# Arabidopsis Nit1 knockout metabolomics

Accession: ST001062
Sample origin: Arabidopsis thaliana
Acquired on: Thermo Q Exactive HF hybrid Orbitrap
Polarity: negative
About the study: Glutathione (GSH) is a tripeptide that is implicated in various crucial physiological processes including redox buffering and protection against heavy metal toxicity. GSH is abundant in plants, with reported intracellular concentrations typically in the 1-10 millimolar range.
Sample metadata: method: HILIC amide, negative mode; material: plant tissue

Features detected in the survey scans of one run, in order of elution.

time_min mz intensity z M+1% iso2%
5.70 518.1882 7.2e5 1 27 5
5.70 206.0488 7.1e5 - - -
5.70 133.0495 6.6e5 1 8 -
5.70 161.0446 5.3e5 - - -
5.71 221.0663 7.8e5 1 9 -
5.71 306.9623 5.7e5 - - -
5.72 241.8988 1.3e6 - - -
5.72 187.8603 1.1e6 - - -
5.72 189.8574 6.5e5 - - -
5.72 105.0112 6.3e5 - - -
5.72 160.8411 5.1e5 - - -
5.72 162.8381 4.5e5 - - -
5.72 205.1228 4.1e5 1 18 -
5.72 115.9195 2.9e5 - - -
5.73 534.1826 3.5e5 1 23 -
5.74 223.0281 6.1e5 - - -
5.74 74.9886 6.3e5 - - -
5.74 409.7226 5.3e5 - - -
5.74 430.7625 5.2e5 - - -
5.74 417.6906 3.2e5 - - -
5.75 105.0136 2.7e6 - - -
5.75 424.0369 2.2e6 1 13 -
5.75 320.9591 1.1e6 - - -
5.75 241.0022 8.2e5 - - -
5.75 95.9512 8.1e5 - - -
5.75 518.0131 8.0e5 - - -
5.75 194.9269 7.7e5 - - -
5.75 100.9323 7.4e5 - - -
5.75 452.0192 7.2e5 - - -
5.75 105.5103 6.9e5 - - -
5.75 105.2620 6.8e5 - - -
5.75 95.9494 4.8e5 - - -
5.75 105.5125 4.5e5 - - -
5.75 98.9546 4.0e5 - - -
5.75 74.9900 4.0e5 - - -
5.75 257.9936 3.5e5 - - -
5.75 105.2643 3.5e5 - - -
5.76 178.0357 1.3e6 - - -
5.76 197.8074 6.0e5 - - -
5.76 195.8103 5.0e5 - - -
5.76 207.0506 4.9e5 - - -
5.76 199.8044 3.3e5 - - -
5.77 134.8935 4.4e5 - - -
5.77 451.2180 3.8e5 - - -
5.77 267.0724 3.2e5 - - -
5.78 593.1525 4.0e5 - - -
5.78 656.1482 3.8e5 1 21 -
5.78 475.2190 2.9e5 1 19 -
5.78 89.0231 3.6e5 - - -
5.79 135.0111 5.5e5 - - -
5.79 623.1630 2.9e5 1 38 -
5.80 223.0244 3.5e6 1 11 -
5.80 833.5197 1.4e6 1 42 12
5.81 831.5049 1.8e6 1 51 -
5.81 371.1349 8.9e5 1 17 -
5.81 145.0132 5.9e5 1 8 -
5.81 85.0282 4.6e5 - - -
5.81 147.0653 4.0e5 - - -
5.81 226.1081 3.1e5 1 8 -
5.81 429.1768 8.6e5 1 22 -
5.81 325.0779 3.7e5 - - -
5.82 96.9589 6.3e5 - - -
5.83 133.0131 7.7e5 - - -
5.84 431.1196 3.6e6 1 19 3
5.84 142.9975 2.8e6 - - -
5.84 385.1143 2.6e6 1 23 3
5.84 191.0191 2.3e6 - - -
5.84 99.0075 2.3e6 1 6 -
5.84 487.1250 1.5e6 1 25 -
5.84 133.0495 1.3e6 - - -
5.84 185.0309 1.3e6 1 7 -
5.84 111.0076 1.2e6 - - -
5.84 473.2031 1.1e6 1 18 -
5.84 228.0371 9.2e5 1 6 -
5.84 221.1180 7.0e5 1 12 -
5.84 101.0232 6.7e5 - - -
5.84 85.0282 5.3e5 - - -
5.84 256.0196 5.2e5 - - -
5.84 448.1101 5.1e5 1 34 -
5.84 181.0169 5.1e5 - - -
5.84 115.0024 4.8e5 - - -
5.84 471.1873 3.6e5 1 26 -
5.84 534.1832 3.0e5 1 23 -
5.84 113.0232 3.0e5 - - -
5.85 498.1622 4.1e6 1 22 6
5.85 544.1678 3.7e6 1 26 6
5.85 561.1580 1.7e6 1 25 8
5.85 310.0934 1.4e6 1 17 -
5.85 534.1389 6.2e5 - - -
5.85 89.0231 5.5e5 - - -
5.85 197.8074 4.3e5 - - -
5.85 195.8103 3.4e5 - - -
5.85 347.0259 3.2e5 - - -
5.85 175.0604 3.0e5 - - -
5.85 187.8603 3.9e5 - - -
5.85 175.0240 3.9e5 - - -
5.85 594.1510 3.8e5 - - -
5.85 214.8795 3.6e5 - - -
5.86 365.1242 1.9e6 1 20 -
5.86 535.1457 4.5e5 1 21 -
